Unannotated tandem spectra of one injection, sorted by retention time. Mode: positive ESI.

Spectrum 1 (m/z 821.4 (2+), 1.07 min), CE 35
mz: [396.3,421.2,478.3,577.4,648.4,659.8,668.5,677.1,681.5,682.5,691.0,693.4,701.9,716.1,724.8,733.8,738.9,747.4,792.5,799.2,803.9,804.6,812.7,962.5,1070.5,1133.5,1134.6,1141.6,1142.5,1169.5,1170.5,1226.6,1227.5,1246.6,1247.6,1363.7]
i: [14.1,9.4,21.9,11.9,13.5,12.4,69.6,28.5,18.3,65.4,24.5,13.9,18.2,10.8,15.0,37.1,42.2,10.2,10.9,21.5,23.0,48.3,100.0,15.1,14.4,38.5,14.8,11.7,9.3,44.8,13.8,46.7,24.1,46.7,20.9,10.9]

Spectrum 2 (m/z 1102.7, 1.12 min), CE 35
mz: [339.2,391.8,485.3,486.3,504.4,505.2,514.3,515.5,536.5,607.3,608.2,620.3,632.3,647.3,648.3,665.2,666.3,712.4,745.2,746.2,747.2,761.6,778.4,832.2,834.8,874.7,876.2,892.6,893.6,970.7,971.6,989.3,1044.5,1074.8,1083.8,1084.6]
i: [9.5,3.6,15.2,16.3,2.6,3.2,4.9,3.4,2.5,12.1,5.8,5.4,2.5,28.1,23.6,58.1,100.0,2.3,3.1,5.0,2.3,3.4,2.9,2.4,2.7,3.2,3.3,8.2,8.2,4.2,7.9,5.0,33.0,3.3,3.0,50.7]

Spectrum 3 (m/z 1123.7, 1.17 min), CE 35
mz: [863.5,994.6,1037.6,1065.6,1066.6,1095.6,1105.6]
i: [2.6,7.8,4.1,100.0,4.2,2.9,26.2]

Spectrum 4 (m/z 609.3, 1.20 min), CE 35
mz: [174.2,195.1,224.2,236.1,365.2,368.2,380.1,395.3,396.3,397.2,434.2,436.2,448.2,577.3,591.2,592.3]
i: [2.1,13.0,2.4,5.6,9.8,9.0,2.3,2.1,5.0,71.1,2.3,13.5,100.0,20.1,2.0,3.2]

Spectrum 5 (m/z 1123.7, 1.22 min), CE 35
mz: [863.5,994.6,1037.6,1065.6,1066.6,1095.7,1105.6]
i: [2.2,7.1,3.8,100.0,4.7,2.9,24.0]

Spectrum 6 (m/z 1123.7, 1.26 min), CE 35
mz: [863.4,994.6,1037.6,1065.6,1066.7,1095.7,1105.6]
i: [2.3,7.7,4.3,100.0,3.3,3.4,24.9]

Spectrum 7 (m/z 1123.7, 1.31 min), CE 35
mz: [863.6,994.6,1037.6,1065.6,1066.6,1095.6,1105.6]
i: [2.4,7.7,3.8,100.0,4.6,3.6,24.2]

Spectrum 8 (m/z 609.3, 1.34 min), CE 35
mz: [174.1,195.1,236.1,365.2,366.3,368.2,395.2,396.4,397.3,413.3,434.2,436.2,448.2,577.4,592.2]
i: [2.2,12.6,5.7,10.8,2.1,9.1,2.6,7.3,79.0,2.1,2.2,13.0,100.0,22.5,2.5]

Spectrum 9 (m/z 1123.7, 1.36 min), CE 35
mz: [863.5,994.6,1037.6,1065.6,1066.6,1095.6,1105.6]
i: [2.3,6.6,3.8,100.0,3.7,3.6,25.4]

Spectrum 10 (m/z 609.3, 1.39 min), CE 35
mz: [174.1,195.1,224.2,236.1,365.3,368.2,395.2,396.4,397.2,434.2,436.2,448.2,577.3,592.4]
i: [2.5,11.8,2.4,6.0,11.0,9.5,2.3,9.7,76.5,2.3,14.4,100.0,20.3,2.6]

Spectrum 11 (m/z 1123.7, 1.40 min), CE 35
mz: [863.6,994.6,1037.6,1065.6,1066.7,1095.7,1105.7]
i: [3.0,7.7,3.9,100.0,3.5,3.6,24.5]

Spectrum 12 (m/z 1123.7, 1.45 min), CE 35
mz: [994.6,1037.7,1065.6,1066.7,1095.8,1105.6]
i: [6.8,3.5,100.0,3.7,3.1,23.4]

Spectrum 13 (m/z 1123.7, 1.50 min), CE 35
mz: [863.5,994.6,1037.7,1065.6,1066.7,1095.6,1105.6]
i: [2.9,6.7,4.6,100.0,2.7,3.4,24.7]

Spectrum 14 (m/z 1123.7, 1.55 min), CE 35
mz: [863.4,994.6,1037.6,1065.6,1066.6,1095.7,1105.7]
i: [2.5,7.2,4.0,100.0,3.5,4.2,23.9]

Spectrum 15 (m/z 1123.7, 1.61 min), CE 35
mz: [863.4,994.6,1037.6,1065.6,1066.7,1095.6,1105.7]
i: [2.4,7.9,3.6,100.0,3.6,3.7,25.0]

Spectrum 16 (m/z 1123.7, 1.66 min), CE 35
mz: [863.5,898.5,994.6,1037.6,1065.6,1066.6,1095.6,1105.7]
i: [2.5,2.1,8.2,4.0,100.0,3.8,3.3,24.7]

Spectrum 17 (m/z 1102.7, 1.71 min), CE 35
mz: [339.3,340.2,372.2,391.2,392.3,485.4,486.2,504.4,505.5,515.3,599.0,607.6,608.4,620.7,647.3,648.3,665.3,666.4,745.1,746.2,760.7,761.5,779.2,835.5,841.3,857.3,874.5,876.4,892.2,892.8,971.3,989.4,1044.5,1074.2,1084.6,1085.4]
i: [8.7,4.1,3.8,10.4,5.4,7.7,19.8,5.5,3.7,3.8,5.4,8.3,9.5,3.0,31.1,25.2,76.6,100.0,7.7,9.7,3.6,3.4,4.9,5.0,2.9,3.2,4.6,4.3,14.8,3.2,8.3,9.4,19.9,3.9,63.1,3.2]

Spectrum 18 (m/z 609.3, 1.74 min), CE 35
mz: [174.2,195.1,224.2,236.2,365.2,368.2,395.3,396.5,397.3,434.3,436.2,448.2,577.2,591.3,592.3]
i: [2.5,11.4,2.4,5.1,10.7,8.3,2.6,8.7,68.6,2.1,13.7,100.0,19.9,2.3,3.0]

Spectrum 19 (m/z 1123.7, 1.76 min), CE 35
mz: [863.4,994.7,1037.6,1065.6,1066.7,1095.6,1105.6]
i: [2.2,7.0,3.8,100.0,3.4,3.4,24.8]

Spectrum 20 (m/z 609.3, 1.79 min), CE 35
mz: [174.2,195.1,236.2,365.2,368.2,380.2,395.2,397.2,434.2,436.2,448.2,577.3,592.4]
i: [2.6,11.6,5.9,11.2,8.6,2.0,2.0,77.7,2.7,11.8,100.0,20.3,2.2]

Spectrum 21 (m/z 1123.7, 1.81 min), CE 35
mz: [863.5,994.6,1037.6,1065.6,1066.7,1095.7,1105.7]
i: [2.3,7.0,4.4,100.0,3.3,3.6,25.5]

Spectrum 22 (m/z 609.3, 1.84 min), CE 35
mz: [174.1,195.1,224.1,236.2,365.3,368.2,395.2,396.4,397.3,434.3,436.3,448.2,577.3,591.4,592.3]
i: [2.5,11.8,2.0,6.3,10.5,8.0,3.6,9.6,72.7,2.2,14.2,100.0,18.7,2.3,3.4]

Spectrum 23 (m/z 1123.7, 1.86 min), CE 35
mz: [863.4,994.6,1037.6,1065.6,1066.7,1095.6,1105.7]
i: [3.0,7.9,3.9,100.0,4.3,3.4,25.7]

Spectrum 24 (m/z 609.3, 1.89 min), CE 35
mz: [174.1,195.1,224.2,236.1,365.3,368.2,380.2,395.3,397.2,404.3,434.1,436.2,448.2,577.3,592.2]
i: [2.2,10.3,2.3,6.2,10.1,9.8,2.2,2.4,82.0,2.3,2.4,13.8,100.0,17.6,2.9]

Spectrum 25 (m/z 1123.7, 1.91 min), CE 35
mz: [863.4,994.6,1037.6,1065.6,1066.6,1095.7,1105.7]
i: [2.5,7.6,4.2,100.0,4.4,3.9,25.3]

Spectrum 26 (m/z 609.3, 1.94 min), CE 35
mz: [195.1,224.1,236.2,365.2,368.2,395.3,397.2,434.3,436.3,448.2,577.3,592.3]
i: [11.5,2.7,5.4,11.6,8.6,2.5,79.2,2.3,12.8,100.0,20.2,3.4]

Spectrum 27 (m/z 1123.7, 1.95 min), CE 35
mz: [863.4,898.6,994.6,1037.6,1065.6,1066.6,1095.6,1105.7]
i: [2.6,2.0,7.4,4.1,100.0,3.7,3.1,25.7]

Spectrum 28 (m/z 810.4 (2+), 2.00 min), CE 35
mz: [308.3,439.1,666.1,680.0,722.4,723.0,727.3,728.0,736.5,787.9,788.5,793.1,994.4,1065.5,1066.6,1164.5,1165.5,1221.5,1222.6]
i: [2.8,2.0,11.7,56.5,10.1,5.7,2.4,3.4,100.0,11.5,7.8,9.2,5.4,8.8,4.1,19.0,8.3,8.1,3.3]

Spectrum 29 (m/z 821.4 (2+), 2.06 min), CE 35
mz: [396.3,421.4,478.2,583.4,648.4,659.7,668.5,669.9,677.1,682.5,690.8,693.5,702.1,725.1,726.2,733.6,739.0,799.2,803.9,804.6,812.4,813.1,962.5,1042.5,1059.4,1070.6,1133.6,1134.6,1141.5,1169.5,1170.5,1226.6,1227.6,1246.6,1247.6,1363.5]
i: [20.1,17.3,22.8,18.8,25.3,15.5,91.4,12.4,47.7,100.0,18.8,22.6,22.2,27.9,12.3,35.0,49.7,29.4,38.5,78.6,50.0,88.8,20.3,19.6,13.4,17.7,32.8,23.2,14.2,47.9,25.7,57.0,22.7,53.4,27.7,13.0]

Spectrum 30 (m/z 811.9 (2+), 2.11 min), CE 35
mz: [308.2,439.3,539.3,666.2,667.0,680.1,681.0,682.2,722.8,723.5,728.6,736.8,737.5,738.5,780.2,788.8,789.5,794.1,802.6,994.5,995.5,996.5,1065.7,1066.5,1067.5,1164.5,1165.6,1166.6,1167.6,1221.6,1222.6,1223.6,1224.6]
i: [3.4,2.4,2.1,8.7,11.3,29.5,44.9,3.1,7.6,13.7,6.3,52.0,100.0,3.3,2.7,22.1,6.0,13.2,10.2,2.9,2.7,2.7,4.1,5.5,5.1,8.0,11.5,17.4,4.0,2.3,6.6,7.3,2.0]

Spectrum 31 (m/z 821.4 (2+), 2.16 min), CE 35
mz: [396.3,478.2,577.4,648.3,659.7,668.5,674.1,676.7,682.5,690.8,691.4,701.8,725.1,733.5,739.0,747.6,791.8,796.1,799.1,803.8,804.5,812.7,813.6,962.4,1042.1,1059.6,1070.4,1133.5,1134.6,1141.4,1169.5,1170.5,1226.5,1227.6,1246.6,1247.6]
i: [11.5,17.0,12.1,14.7,15.3,48.4,11.6,8.5,67.8,19.4,14.3,16.9,26.9,27.1,57.9,9.9,11.6,11.2,18.5,26.1,31.3,100.0,14.9,10.3,9.0,11.9,21.5,46.3,16.8,9.8,36.2,17.4,45.0,20.7,32.8,13.7]

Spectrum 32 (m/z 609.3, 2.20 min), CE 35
mz: [174.2,195.2,236.3,365.2,368.2,395.2,396.3,397.3,434.2,436.3,448.2,577.2,591.4,592.3]
i: [2.1,11.8,6.0,9.9,8.8,2.3,5.5,75.8,2.3,13.3,100.0,18.5,2.3,2.7]

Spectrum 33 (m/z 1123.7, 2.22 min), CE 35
mz: [863.5,994.6,1037.7,1065.6,1066.7,1095.7,1105.7]
i: [2.7,7.5,3.5,100.0,3.4,3.9,24.1]

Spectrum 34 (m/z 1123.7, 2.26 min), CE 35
mz: [863.5,994.6,1037.6,1065.6,1066.7,1095.6,1105.7]
i: [2.1,7.6,4.7,100.0,3.5,3.1,24.9]

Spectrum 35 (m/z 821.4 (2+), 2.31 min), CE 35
mz: [396.3,421.3,478.3,648.4,660.7,668.3,668.9,677.1,682.5,690.9,693.7,702.2,724.9,733.4,734.1,739.1,747.5,792.0,799.1,800.8,803.9,804.7,812.4,813.1,945.5,962.5,1070.4,1133.5,1134.5,1169.5,1170.6,1226.5,1227.6,1246.6,1247.6,1364.5]
i: [13.4,12.2,21.2,18.5,11.7,29.1,29.7,25.2,100.0,13.0,21.1,12.4,29.4,25.0,12.0,36.7,14.1,12.2,27.9,13.3,38.2,28.0,28.1,78.0,11.4,18.7,13.0,24.8,24.8,32.8,18.7,46.9,23.4,31.3,18.5,12.1]

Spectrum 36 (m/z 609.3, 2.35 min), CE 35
mz: [174.2,195.1,236.2,365.2,368.2,395.2,396.4,397.3,434.2,436.3,448.2,577.3,592.4]
i: [2.2,11.9,5.6,10.2,8.9,3.0,7.5,73.1,2.4,12.9,100.0,18.8,2.6]

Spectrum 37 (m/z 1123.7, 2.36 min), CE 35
mz: [994.5,1037.7,1065.6,1066.6,1095.7,1105.7]
i: [7.2,3.4,100.0,3.7,4.0,24.2]

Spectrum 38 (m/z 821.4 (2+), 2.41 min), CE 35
mz: [396.2,478.3,577.5,648.5,659.9,668.5,669.8,674.0,677.1,682.5,691.1,702.1,724.8,733.8,739.1,747.5,774.7,790.4,791.1,799.2,804.2,805.1,812.6,813.5,962.4,1042.4,1070.4,1133.5,1134.7,1141.5,1169.5,1170.5,1226.5,1227.6,1246.6,1247.6]
i: [19.8,28.1,11.3,10.7,20.3,37.3,12.1,18.1,34.7,100.0,31.4,31.7,14.6,30.6,65.3,23.7,11.0,14.8,15.4,33.0,43.1,17.6,98.3,20.5,13.0,12.5,16.4,31.2,29.9,13.0,43.4,19.3,58.0,34.3,50.1,18.5]

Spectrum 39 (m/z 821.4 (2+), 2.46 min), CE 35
mz: [396.3,478.4,577.3,648.5,656.2,668.3,669.0,674.0,676.8,682.3,682.9,690.7,693.6,725.1,733.6,739.1,799.0,799.9,804.0,804.6,812.8,813.5,962.4,1042.6,1059.4,1070.3,1076.5,1133.5,1134.6,1169.4,1170.3,1226.5,1227.4,1246.6,1247.6,1363.6]
i: [30.3,23.8,17.0,22.2,16.8,45.8,22.5,15.3,15.3,80.2,38.8,18.1,22.2,16.4,28.2,57.3,44.7,15.0,48.1,95.5,100.0,22.8,26.4,13.4,17.6,23.3,16.4,43.0,16.2,42.6,20.2,69.1,27.4,48.7,24.9,13.9]

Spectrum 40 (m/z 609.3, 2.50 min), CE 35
mz: [192.2,195.1,236.1,336.2,348.2,365.2,368.3,380.3,396.5,397.2,434.2,436.2,448.2,577.3,592.4]
i: [2.1,9.8,4.7,2.1,2.3,11.3,9.4,2.2,4.9,67.7,2.6,12.2,100.0,19.3,5.0]

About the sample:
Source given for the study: Jatropha curcas
Instrument: LTQ-FT (Thermo Fisher Scientific)
Sample: isolate: KDRI2022_MSR1_SSP003; tissue: leaf; organism: Jatropha curcas
Study: Jatropha curcas leaf metabolite analysis
